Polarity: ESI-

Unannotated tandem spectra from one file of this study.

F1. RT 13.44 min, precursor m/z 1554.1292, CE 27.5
168.0430  27
255.2321  12
256.2362  3
281.2490  6
283.2429  7
327.2328  12
328.2359  7
687.5444  100
688.5476  86
689.5508  6
762.5085  3
763.5139  3
789.5250  4
790.5358  10
791.5442  9

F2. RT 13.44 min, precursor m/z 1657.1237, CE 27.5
168.0431  5
224.0703  4
229.1964  4
255.2328  64
256.2364  17
283.2429  25
284.2468  7
327.2328  48
328.2361  14
480.3096  10
481.3108  4
790.5388  93
791.5425  100
792.5470  8

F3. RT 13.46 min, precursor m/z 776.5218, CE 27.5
98.3337  71
227.2014  91
255.2332  100
281.2482  96

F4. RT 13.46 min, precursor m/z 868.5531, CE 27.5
61.9883  100
112.9856  23

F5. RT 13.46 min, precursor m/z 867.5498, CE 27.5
61.9883  100
112.9856  7

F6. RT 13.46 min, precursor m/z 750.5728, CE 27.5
78.9590  4
168.0428  3
227.1790  4
227.2016  97
255.2055  4
255.2328  100

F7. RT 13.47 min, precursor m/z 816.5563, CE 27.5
98.3353  25
112.9858  100

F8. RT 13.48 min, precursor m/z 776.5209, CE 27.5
98.3355  57
255.2336  100

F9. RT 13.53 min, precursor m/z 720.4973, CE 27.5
98.3357  73
301.2173  100

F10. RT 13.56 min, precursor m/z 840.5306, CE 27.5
98.3347  53
255.2328  100

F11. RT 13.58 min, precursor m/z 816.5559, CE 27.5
98.3344  11
112.9856  100
281.2482  29
327.2323  13

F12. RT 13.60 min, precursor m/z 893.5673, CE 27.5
68.9242  100
98.3353  68
